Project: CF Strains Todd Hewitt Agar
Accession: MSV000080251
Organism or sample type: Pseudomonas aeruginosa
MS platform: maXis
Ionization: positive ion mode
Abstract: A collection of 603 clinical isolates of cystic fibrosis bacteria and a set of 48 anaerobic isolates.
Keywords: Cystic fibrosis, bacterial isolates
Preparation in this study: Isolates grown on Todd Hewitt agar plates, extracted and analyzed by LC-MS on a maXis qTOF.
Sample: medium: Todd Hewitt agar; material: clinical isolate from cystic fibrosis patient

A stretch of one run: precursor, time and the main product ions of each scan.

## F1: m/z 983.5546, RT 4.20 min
# top [> 60 %]
360.1900
# high [25–60 %]
361.1914	459.2596	525.2935	624.3722	625.3718	983.5524
# mid [5–25 %]
426.2313	606.3590	626.3719

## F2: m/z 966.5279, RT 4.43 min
# top [> 60 %]
360.1916
# mid [5–25 %]
175.0340	361.1947	362.1926	409.2077	459.2545	508.2739	509.2827	607.3430	963.5020

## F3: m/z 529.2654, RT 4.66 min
# top [> 60 %]
227.1175	255.1116
# high [25–60 %]
283.1077
# mid [5–25 %]
130.0651	228.1181	229.1528	230.1590	256.1173	284.1185	380.1602

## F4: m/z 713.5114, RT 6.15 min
# top [> 60 %]
299.3043
# mid [5–25 %]
181.1300	225.7942	282.2782	283.2794	297.2866	300.3067	301.3133	437.2004	438.1881

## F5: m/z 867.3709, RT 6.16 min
# top [> 60 %]
453.1670
# high [25–60 %]
454.1695
# mid [5–25 %]
437.1884	455.1715	456.1741
# low [≤ 5 %]
142.0624	175.0314	301.1147	431.2379	453.0371

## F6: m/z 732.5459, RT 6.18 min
# top [> 60 %]
437.1915
# mid [5–25 %]
117.0892	159.0850	175.1335	245.1366	323.3038	414.0780	416.9186	636.7394	732.5500

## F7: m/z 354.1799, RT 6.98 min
# top [> 60 %]
336.3273
# high [25–60 %]
337.3302
# mid [5–25 %]
135.1177	161.0140	166.0806	183.1209	245.7783	265.2610	312.2556	337.3875

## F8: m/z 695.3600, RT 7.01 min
# top [> 60 %]
525.2294
# mid [5–25 %]
67.0834	252.0541	268.0817	311.0828	353.3545	497.1927	523.4844	526.2305	579.1043

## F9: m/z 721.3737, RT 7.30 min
# top [> 60 %]
525.2275
# high [25–60 %]
526.2291	721.3671
# mid [5–25 %]
89.0600	149.0096	165.0854	251.0457	454.5091	525.3250	719.5215

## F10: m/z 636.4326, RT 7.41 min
# top [> 60 %]
132.1000
# high [25–60 %]
86.0975	153.1276	171.1379	245.0312	561.2955
# mid [5–25 %]
133.1004	263.0414	543.2841	562.2906

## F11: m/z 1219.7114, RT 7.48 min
# top [> 60 %]
715.3876
# high [25–60 %]
716.3900
# mid [5–25 %]
171.1369	189.0757	335.1292	360.3378	527.3124	710.4280	715.5034	717.3928

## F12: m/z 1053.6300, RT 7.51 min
# top [> 60 %]
549.3013
# high [25–60 %]
550.3042
# mid [5–25 %]
54.0147	379.1697	453.1965	527.3200	549.4090	551.3065	552.8531	861.5176

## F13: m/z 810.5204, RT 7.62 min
# top [> 60 %]
132.1004
# high [25–60 %]
717.3746
# mid [5–25 %]
86.0967	171.1366	199.1671	257.0959	263.0310	291.2345	319.1422	718.3913

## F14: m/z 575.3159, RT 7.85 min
# top [> 60 %]
379.1698
# mid [5–25 %]
104.9917	135.0177	149.0187	216.0852	234.1204	275.1187	295.0536	380.1728	494.1951

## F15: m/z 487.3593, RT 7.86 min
# top [> 60 %]
487.3585
# mid [5–25 %]
101.0612	144.0645	215.1394	228.9148	238.7298	284.0969	300.0119	307.1087	327.3341

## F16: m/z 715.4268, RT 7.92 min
# top [> 60 %]
715.4229
# high [25–60 %]
315.1068	423.3060
# mid [5–25 %]
116.0695	316.9768	350.8513	354.3378	383.2706	424.3122	569.3591

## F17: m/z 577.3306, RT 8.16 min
# top [> 60 %]
379.1698
# high [25–60 %]
407.1993
# mid [5–25 %]
149.0152	243.1295	374.6824	379.1064	379.2186	380.1732	408.2128	577.3326

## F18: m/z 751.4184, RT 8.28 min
# top [> 60 %]
553.2612
# high [25–60 %]
554.2630
# mid [5–25 %]
161.0090	188.0988	216.9834	226.9461	313.1479	349.9615	537.5084	747.5020

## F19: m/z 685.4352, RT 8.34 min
# top [> 60 %]
353.2660	685.4404
# mid [5–25 %]
83.0474	87.1104	160.0191	275.0661	354.2646	400.0804	509.4408	510.4581

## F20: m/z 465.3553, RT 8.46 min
# top [> 60 %]
465.3551
# mid [5–25 %]
112.9214	120.9558	184.9468	225.8515	272.0676	320.1310	337.1505	353.2276	354.2254

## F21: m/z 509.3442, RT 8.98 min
# top [> 60 %]
509.3453
# mid [5–25 %]
183.1209	339.2110	340.2207	350.2303	353.2277	367.2437	368.2419	370.0982	494.2526

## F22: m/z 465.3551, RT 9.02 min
# top [> 60 %]
465.3580
# mid [5–25 %]
105.8655	133.0983	171.8743	259.1961	270.8984	306.1242	353.2274	354.2350	463.3359

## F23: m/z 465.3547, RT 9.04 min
# top [> 60 %]
465.3541
# mid [5–25 %]
163.1093	237.0986	239.0986	258.1948	288.9391	294.1801	319.1495	353.2277	448.2500

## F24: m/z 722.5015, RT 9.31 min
# top [> 60 %]
685.4345
# mid [5–25 %]
109.1030	135.0059	538.4951	551.5005	607.3886	663.4598	664.4529	686.4376	686.7165

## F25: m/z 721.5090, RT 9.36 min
# top [> 60 %]
685.4368
# high [25–60 %]
194.9992	551.3253	551.5036	608.3868
# mid [5–25 %]
83.0873	340.9719	607.3884	663.4500	718.4531

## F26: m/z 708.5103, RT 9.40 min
# top [> 60 %]
551.3248	607.3889	663.4525
# high [25–60 %]
495.2651	537.4793	538.4885	552.3268	608.3950	664.4572
# mid [5–25 %]
607.5028

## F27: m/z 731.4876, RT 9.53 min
# top [> 60 %]
686.4390
# high [25–60 %]
195.0019	687.4419
# mid [5–25 %]
323.9555	591.5426	685.4250	688.4355	689.4604	704.4806	728.4908

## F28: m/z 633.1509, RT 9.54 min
# top [> 60 %]
633.1515
# high [25–60 %]
87.0530	360.0270	631.3945
# mid [5–25 %]
149.0608	187.0698	225.0424	286.9998	431.0696	573.3976

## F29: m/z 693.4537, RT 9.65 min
# top [> 60 %]
693.4549
# high [25–60 %]
505.3481	523.4695	691.4478
# mid [5–25 %]
95.0907	142.9641	189.1141	437.2208	599.1608	690.4510

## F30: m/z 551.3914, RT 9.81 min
# top [> 60 %]
551.3911
# high [25–60 %]
381.2620	409.2897	413.2638
# mid [5–25 %]
291.7441	301.1385	335.2185	353.2325	354.2344	364.2613

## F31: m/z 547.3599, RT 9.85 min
# top [> 60 %]
157.0812	413.2653
# high [25–60 %]
414.2614
# mid [5–25 %]
102.0690	114.8944	153.1256	300.8355	301.1426	381.2601	382.0411

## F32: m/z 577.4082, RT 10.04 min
# top [> 60 %]
577.4055
# high [25–60 %]
363.2493	407.2783
# mid [5–25 %]
237.1438	281.1328	296.2227	379.2402	408.2805	409.2861	575.4113

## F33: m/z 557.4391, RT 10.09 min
# top [> 60 %]
557.4404
# high [25–60 %]
153.1246
# mid [5–25 %]
132.0981	151.0701	153.1443	161.1304	243.9404	286.1622	369.3576	388.2374

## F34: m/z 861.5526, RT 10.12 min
# top [> 60 %]
415.1803	471.2329	527.3023
# high [25–60 %]
528.3063	637.3086	675.3497
# mid [5–25 %]
619.2936	621.3005	693.3655	731.4160

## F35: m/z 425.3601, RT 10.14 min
# top [> 60 %]
425.3596
# mid [5–25 %]
65.0108	125.1322	158.9599	184.8885	217.1360	291.2081	321.1420	340.9686	382.3487

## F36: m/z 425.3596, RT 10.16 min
# top [> 60 %]
425.3594
# mid [5–25 %]
101.0752	116.0522	147.0023	162.0549	184.8979	272.9960	301.2597	326.3386	405.1780

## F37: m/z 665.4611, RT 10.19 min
# top [> 60 %]
665.4616
# high [25–60 %]
157.1178	284.8146	353.2360	381.2684	495.3309	524.3566	663.4593
# mid [5–25 %]
440.0762	554.8695

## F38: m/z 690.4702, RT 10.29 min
# top [> 60 %]
688.4781
# high [25–60 %]
690.4772
# mid [5–25 %]
190.9048	215.1424	235.1558	429.3167	610.4894	687.4467	687.4997	688.3600

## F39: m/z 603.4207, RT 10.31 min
# top [> 60 %]
603.4167
# high [25–60 %]
433.2932	601.4666
# mid [5–25 %]
137.0604	225.0721	231.1067	237.1526	306.2350	495.2763	601.5825

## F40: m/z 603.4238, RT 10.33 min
# top [> 60 %]
603.4238
# high [25–60 %]
225.0770	389.2624	433.2888	601.4573
# mid [5–25 %]
379.1945	434.3014	490.3173	491.3190	601.4135

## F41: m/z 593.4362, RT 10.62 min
# top [> 60 %]
591.4240
# high [25–60 %]
377.2638	593.4398
# mid [5–25 %]
310.3146	378.2596	395.2755	403.2827	407.2784	408.2761	590.5439

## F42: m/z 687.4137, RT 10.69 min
# top [> 60 %]
687.4166
# mid [5–25 %]
163.8618	168.0180	195.0045	369.1201	423.8765	429.2756	557.1245	684.9638	685.4381

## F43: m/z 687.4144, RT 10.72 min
# top [> 60 %]
687.4160
# mid [5–25 %]
87.0417	136.0058	162.1485	164.0373	240.1386	525.2953	541.6176	684.4287	685.4319

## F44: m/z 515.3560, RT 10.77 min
# top [> 60 %]
515.3560
# mid [5–25 %]
124.1182	176.0682	226.9482	242.8425	317.2604	319.7936	425.2988	513.4141	513.5167

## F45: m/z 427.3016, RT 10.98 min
# top [> 60 %]
427.3047
# mid [5–25 %]
80.9505	162.0504	226.9490	227.2074	278.1549	357.1455	359.2160	380.9319	383.3451

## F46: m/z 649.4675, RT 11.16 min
# top [> 60 %]
649.4648
# high [25–60 %]
647.4554
# mid [5–25 %]
107.9788	163.0541	293.1659	410.0037	482.4545	518.3538	537.3494	646.4954

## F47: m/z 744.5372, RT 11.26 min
# top [> 60 %]
744.5424
# high [25–60 %]
195.0066	742.5128
# mid [5–25 %]
158.1238	177.0733	291.1469	327.8311	369.9419	395.2049	685.5281

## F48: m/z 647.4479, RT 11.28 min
# top [> 60 %]
647.4463
# mid [5–25 %]
157.1234	158.9703	175.0348	193.0529	212.0704	213.0750	535.3282	587.4287	645.4652

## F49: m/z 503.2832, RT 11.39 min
# top [> 60 %]
503.2804
# high [25–60 %]
457.2762
# mid [5–25 %]
132.9810	175.0331	184.8866	199.0081	252.8782	296.9995	458.2806	501.3324

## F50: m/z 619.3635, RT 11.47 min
# top [> 60 %]
619.3632
# mid [5–25 %]
200.9535	216.9313	262.9471	294.8997	319.0002	530.8591	533.0554	616.5649	617.4651

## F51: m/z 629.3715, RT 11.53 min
# top [> 60 %]
629.3716
# mid [5–25 %]
131.0373	158.9653	226.9517	229.1341	293.7230	300.7765	343.2215	374.9091	627.3256

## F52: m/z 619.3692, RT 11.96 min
# top [> 60 %]
619.3633
# mid [5–25 %]
90.9803	147.0002	158.9629	184.8875	458.3027	525.3648	573.3425	616.5831	617.5148

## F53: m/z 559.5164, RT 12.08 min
# top [> 60 %]
559.5140
# high [25–60 %]
135.0036	557.4734
# mid [5–25 %]
132.9855	202.1103	259.0063	359.1387	469.7299	515.3170	515.3481

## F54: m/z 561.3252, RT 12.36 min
# top [> 60 %]
559.3809	559.5147	561.3219
# high [25–60 %]
357.1472
# mid [5–25 %]
154.9871	235.9246	348.0598	515.3365	558.4646	558.4973

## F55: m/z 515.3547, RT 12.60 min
# top [> 60 %]
515.3550
# high [25–60 %]
176.0688	226.9466
# mid [5–25 %]
107.9642	160.0347	162.0807	198.7679	201.1263	512.8062	513.4105

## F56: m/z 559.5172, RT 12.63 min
# top [> 60 %]
559.5183
# high [25–60 %]
158.9741	226.9505
# mid [5–25 %]
90.9744	135.0016	190.9697	216.9227	218.9233	325.9976	352.8983

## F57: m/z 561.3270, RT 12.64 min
# top [> 60 %]
559.3803	559.5147
# high [25–60 %]
561.3234
# mid [5–25 %]
90.9820	132.9927	158.9656	200.9556	227.2007	515.3242	559.3022

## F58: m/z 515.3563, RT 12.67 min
# top [> 60 %]
515.3555
# mid [5–25 %]
172.0304	175.0320	175.9558	176.0664	252.9731	254.0683	408.4980	445.2539	513.4100

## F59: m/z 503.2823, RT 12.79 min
# top [> 60 %]
503.2831
# mid [5–25 %]
90.9765	173.0361	191.0249	226.9523	230.0415	459.2806	459.3112	478.8233	501.4836

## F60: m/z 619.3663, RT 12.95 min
# top [> 60 %]
619.3636
# high [25–60 %]
615.5687	616.5800
# mid [5–25 %]
106.9499	216.9205	252.1040	346.8733	390.8565	551.4038	577.3294

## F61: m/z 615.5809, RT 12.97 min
# top [> 60 %]
615.5778
# mid [5–25 %]
132.1023	158.9640	173.1167	175.0331	176.0691	215.0256	218.9143	226.9609	270.9763

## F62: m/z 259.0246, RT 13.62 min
# top [> 60 %]
131.0016
# high [25–60 %]
112.9915
# mid [5–25 %]
49.0251	98.9760	116.9900	130.9328	144.9129	149.0145	167.0232	223.0368
